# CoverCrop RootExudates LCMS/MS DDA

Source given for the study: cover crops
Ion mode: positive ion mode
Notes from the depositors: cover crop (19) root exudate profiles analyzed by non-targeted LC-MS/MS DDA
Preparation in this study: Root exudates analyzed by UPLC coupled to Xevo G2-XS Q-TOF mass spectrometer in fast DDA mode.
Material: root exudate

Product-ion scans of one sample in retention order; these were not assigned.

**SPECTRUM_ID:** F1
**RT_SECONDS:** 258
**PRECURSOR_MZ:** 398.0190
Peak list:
(141.0224, 15)
(149.0172, 17)
(181.0562, 12)
(183.0616, 11)
(186.0147, 18)
(236.1250, 11)
(285.0369, 13)
(296.1640, 11)
(322.1753, 11)
(326.1655, 15)
(357.0229, 100)
(358.0225, 29)
(363.1790, 16)
(381.2532, 17)

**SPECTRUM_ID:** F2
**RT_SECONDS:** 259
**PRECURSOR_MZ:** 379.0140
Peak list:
(141.1035, 45)
(149.0249, 55)
(204.9783, 35)
(205.0830, 32)
(205.1330, 42)
(211.0814, 100)
(228.0767, 41)
(229.0787, 48)
(229.0922, 95)
(231.0829, 61)
(276.1312, 33)
(291.1563, 34)
(298.0761, 34)
(361.1678, 34)

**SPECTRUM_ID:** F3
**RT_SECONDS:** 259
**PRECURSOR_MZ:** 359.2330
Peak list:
(121.0333, 64)
(149.0242, 85)
(150.0262, 51)
(166.1296, 39)
(167.1240, 45)
(167.1345, 45)
(184.1324, 100)
(184.1432, 56)
(185.1309, 45)
(185.1372, 76)
(185.1445, 53)
(204.9835, 100)
(207.0687, 66)
(259.1842, 40)

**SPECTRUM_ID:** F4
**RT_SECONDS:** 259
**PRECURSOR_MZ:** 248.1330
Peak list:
(84.9662, 6)
(93.0734, 5)
(121.1012, 8)
(132.0830, 11)
(135.0950, 7)
(147.1016, 7)
(149.0611, 6)
(160.1133, 100)
(162.1289, 20)
(166.0878, 6)
(174.1332, 10)
(179.0904, 6)
(190.0876, 15)
(202.1619, 9)

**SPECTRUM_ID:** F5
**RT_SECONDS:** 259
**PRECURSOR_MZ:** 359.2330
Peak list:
(101.1204, 17)
(112.1197, 17)
(149.0168, 22)
(149.0258, 100)
(150.0236, 16)
(166.1226, 42)
(167.1221, 20)
(167.1350, 27)
(184.1349, 100)
(185.1395, 99)
(204.9872, 37)
(255.0760, 22)
(277.1876, 21)
(278.1218, 20)

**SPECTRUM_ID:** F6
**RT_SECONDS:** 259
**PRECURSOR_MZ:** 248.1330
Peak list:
(107.0593, 5)
(128.0690, 7)
(129.0743, 7)
(150.0878, 7)
(150.0953, 5)
(160.1112, 100)
(160.1228, 27)
(161.1180, 13)
(162.1285, 10)
(188.1420, 5)
(190.0869, 16)
(191.0959, 10)
(202.1570, 5)
(203.1655, 5)

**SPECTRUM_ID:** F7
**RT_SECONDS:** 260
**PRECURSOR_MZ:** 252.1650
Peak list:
(105.0725, 36)
(119.0854, 13)
(123.0806, 15)
(139.0758, 11)
(151.0764, 100)
(161.1355, 20)
(163.0764, 36)
(165.0907, 14)
(178.0986, 35)
(189.1271, 19)
(207.1401, 39)
(207.1486, 13)
(208.1417, 10)
(223.1579, 13)

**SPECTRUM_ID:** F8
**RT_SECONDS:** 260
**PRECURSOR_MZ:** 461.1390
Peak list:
(112.1216, 20)
(137.1055, 24)
(171.0662, 23)
(179.0305, 22)
(185.1531, 23)
(192.1550, 30)
(192.1644, 22)
(229.0688, 48)
(229.0809, 23)
(269.0907, 30)
(287.1238, 28)
(357.0233, 100)
(357.1148, 26)
(403.1257, 22)

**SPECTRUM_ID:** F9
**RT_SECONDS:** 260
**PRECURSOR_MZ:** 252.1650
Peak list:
(109.1020, 13)
(119.0847, 14)
(133.1064, 13)
(139.0783, 16)
(149.0971, 12)
(151.0771, 100)
(161.1378, 18)
(163.0804, 19)
(165.0958, 13)
(178.0963, 14)
(178.1050, 18)
(189.1322, 16)
(207.1362, 24)
(223.1577, 22)

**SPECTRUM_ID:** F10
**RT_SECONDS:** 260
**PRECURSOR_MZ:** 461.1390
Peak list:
(143.1068, 20)
(174.1491, 21)
(179.0365, 28)
(192.1551, 15)
(229.0689, 100)
(229.0871, 22)
(246.1646, 20)
(255.0859, 23)
(269.0997, 38)
(287.1110, 40)
(357.0204, 60)
(357.1094, 35)
(358.0253, 20)
(403.1261, 53)

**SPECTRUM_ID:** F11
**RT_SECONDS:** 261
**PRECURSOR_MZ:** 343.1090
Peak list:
(97.1104, 5)
(149.0264, 47)
(158.1272, 8)
(168.0649, 6)
(176.9637, 24)
(208.1346, 5)
(216.9576, 10)
(217.9787, 6)
(218.0025, 6)
(220.9537, 100)
(253.1205, 6)
(253.1534, 6)
(261.0923, 6)
(261.9837, 6)

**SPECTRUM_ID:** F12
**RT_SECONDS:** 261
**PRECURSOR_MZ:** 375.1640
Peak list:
(79.0599, 3)
(149.0258, 32)
(151.1182, 3)
(160.9951, 6)
(167.0351, 32)
(204.9823, 100)
(207.0669, 9)
(227.1325, 4)
(261.1314, 49)
(294.1385, 4)
(345.1776, 6)
(352.9941, 32)
(353.0056, 13)
(371.0060, 7)

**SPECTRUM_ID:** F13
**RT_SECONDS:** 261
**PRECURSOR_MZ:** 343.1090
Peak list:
(128.1118, 9)
(129.0567, 12)
(142.0920, 8)
(148.9652, 7)
(148.9728, 10)
(149.0252, 46)
(176.9642, 28)
(216.9536, 8)
(217.9688, 11)
(220.9520, 100)
(220.9611, 71)
(237.1285, 10)
(261.1301, 8)
(286.1184, 9)

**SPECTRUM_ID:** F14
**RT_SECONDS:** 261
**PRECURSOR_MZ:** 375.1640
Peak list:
(90.0628, 3)
(149.0226, 23)
(160.9940, 3)
(167.0318, 9)
(167.0394, 17)
(197.0952, 3)
(204.9828, 100)
(221.1223, 3)
(247.0537, 4)
(261.1198, 6)
(261.1345, 37)
(262.1411, 5)
(352.9995, 28)
(371.0103, 4)

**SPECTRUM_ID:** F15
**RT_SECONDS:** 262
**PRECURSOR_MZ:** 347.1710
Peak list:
(104.0307, 19)
(111.0446, 21)
(136.0802, 16)
(149.0251, 100)
(167.0351, 19)
(175.9544, 25)
(178.0922, 14)
(193.9619, 30)
(193.9717, 18)
(204.9852, 39)
(219.1210, 16)
(248.1605, 25)
(304.1755, 14)
(337.0243, 21)

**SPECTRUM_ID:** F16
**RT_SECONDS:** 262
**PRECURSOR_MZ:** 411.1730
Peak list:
(149.0219, 36)
(181.9773, 26)
(207.0694, 30)
(209.0831, 24)
(237.0508, 32)
(249.1068, 26)
(253.1417, 26)
(264.1357, 39)
(267.1145, 38)
(267.1319, 60)
(295.1539, 28)
(305.1717, 32)
(323.1811, 100)
(351.1443, 28)

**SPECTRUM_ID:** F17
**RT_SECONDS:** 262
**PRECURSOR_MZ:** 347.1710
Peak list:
(149.0257, 100)
(149.9747, 25)
(156.0747, 21)
(193.9634, 31)
(193.9722, 30)
(204.9791, 85)
(204.9858, 30)
(207.0706, 25)
(219.1192, 39)
(265.1128, 35)
(265.9479, 24)
(265.9598, 36)
(289.1612, 22)
(337.0242, 29)

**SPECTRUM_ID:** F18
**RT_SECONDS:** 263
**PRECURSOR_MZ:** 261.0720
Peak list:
(97.0403, 100)
(104.1076, 11)
(119.0835, 11)
(173.1412, 13)
(174.0319, 9)
(174.1294, 9)
(179.1178, 10)
(180.1025, 35)
(180.1106, 9)
(201.1446, 8)
(205.0826, 10)
(234.1098, 8)
(244.1224, 12)
(244.1485, 9)

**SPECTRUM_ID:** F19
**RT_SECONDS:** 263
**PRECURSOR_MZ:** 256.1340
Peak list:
(157.0888, 3)
(171.1050, 3)
(175.0955, 4)
(184.1119, 15)
(184.1256, 3)
(189.0175, 4)
(198.1276, 47)
(199.1369, 100)
(200.1460, 11)

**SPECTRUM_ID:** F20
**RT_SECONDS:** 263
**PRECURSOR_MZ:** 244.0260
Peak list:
(103.0536, 13)
(154.0637, 23)
(154.0708, 41)
(156.0797, 41)
(156.0900, 20)
(159.0840, 6)
(162.0560, 7)
(170.1108, 11)
(172.0788, 19)
(172.0926, 11)
(173.0909, 8)
(184.1125, 7)
(200.0732, 100)
(201.0826, 10)

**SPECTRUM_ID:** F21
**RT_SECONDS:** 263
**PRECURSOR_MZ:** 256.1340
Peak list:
(184.1116, 14)
(198.1296, 62)
(199.1357, 100)
(199.1458, 21)
(200.1392, 7)

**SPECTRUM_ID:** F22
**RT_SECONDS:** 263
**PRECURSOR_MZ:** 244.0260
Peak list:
(93.0686, 11)
(122.0265, 8)
(125.0506, 18)
(128.0657, 13)
(139.0537, 16)
(149.1019, 11)
(154.0604, 10)
(154.0698, 54)
(156.0833, 100)
(158.0992, 12)
(172.0756, 28)
(176.1161, 11)
(200.0701, 66)
(201.0716, 11)

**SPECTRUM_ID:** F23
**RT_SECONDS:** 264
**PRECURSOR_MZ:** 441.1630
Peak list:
(149.0244, 5)
(207.0678, 68)
(224.8932, 6)
(257.1357, 6)
(265.1084, 100)
(265.1228, 34)
(266.1109, 18)
(266.1210, 7)
(293.1392, 5)
(331.1531, 6)
(383.1240, 7)
(423.2429, 7)
(424.2422, 5)
(441.1628, 12)

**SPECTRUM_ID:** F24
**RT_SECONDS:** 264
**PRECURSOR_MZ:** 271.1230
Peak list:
(77.0406, 62)
(112.1178, 31)
(114.0377, 43)
(128.0640, 34)
(132.0995, 42)
(146.0998, 41)
(172.1279, 35)
(173.0548, 63)
(189.0021, 100)
(189.0111, 52)
(197.0383, 32)
(230.1483, 47)
(233.0153, 37)
(257.1772, 48)

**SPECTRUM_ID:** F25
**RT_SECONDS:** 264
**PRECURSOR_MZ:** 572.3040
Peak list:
(157.0566, 100)
(174.0371, 91)
(209.0762, 79)
(273.1339, 59)
(290.1521, 81)
(318.1921, 85)
(348.0709, 71)
(385.0494, 69)
(409.1117, 66)
(414.0625, 81)
(430.1317, 69)
(451.1595, 60)
(494.2771, 66)
(537.2838, 71)

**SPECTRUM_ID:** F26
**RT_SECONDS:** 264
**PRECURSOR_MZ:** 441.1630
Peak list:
(71.0181, 14)
(145.1115, 20)
(149.0257, 28)
(161.0970, 11)
(192.1554, 13)
(207.0671, 67)
(207.0823, 11)
(208.0693, 10)
(227.1786, 20)
(256.1022, 13)
(265.1075, 100)
(266.1151, 24)
(316.1674, 13)
(353.2205, 23)

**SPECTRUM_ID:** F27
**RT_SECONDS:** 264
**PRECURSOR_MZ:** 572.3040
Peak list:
(193.1254, 40)
(207.0616, 67)
(208.1525, 72)
(264.0834, 56)
(274.1000, 69)
(305.1091, 47)
(324.2477, 46)
(351.1747, 40)
(363.0612, 47)
(381.1849, 40)
(411.1703, 83)
(432.2701, 37)
(499.7414, 100)
(527.2253, 82)

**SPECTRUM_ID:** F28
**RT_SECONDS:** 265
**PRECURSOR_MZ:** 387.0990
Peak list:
(101.0252, 7)
(113.0245, 8)
(165.0230, 8)
(195.1410, 6)
(217.1052, 21)
(229.0685, 100)
(229.0840, 13)
(230.0677, 9)
(260.2004, 16)
(265.1354, 5)
(267.1640, 6)
(328.2524, 10)
(341.2346, 6)
(370.2619, 6)

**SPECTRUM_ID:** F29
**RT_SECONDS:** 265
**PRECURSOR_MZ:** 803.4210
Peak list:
(295.1008, 1)
(384.1723, 3)
(465.0905, 1)
(530.2550, 1)
(534.2785, 2)
(614.0718, 1)
(616.5965, 2)
(628.7808, 1)
(640.3752, 1)
(714.2476, 1)
(785.2914, 2)
(785.7521, 2)
(794.3618, 3)
(803.4274, 100)

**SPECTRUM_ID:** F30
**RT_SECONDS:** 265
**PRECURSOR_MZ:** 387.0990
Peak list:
(91.0552, 5)
(110.1029, 7)
(125.0676, 5)
(125.1056, 5)
(133.1044, 4)
(146.0483, 4)
(154.1286, 5)
(165.0267, 5)
(209.0570, 5)
(212.1637, 5)
(217.1048, 16)
(228.1627, 4)
(229.0707, 100)
(267.1891, 5)
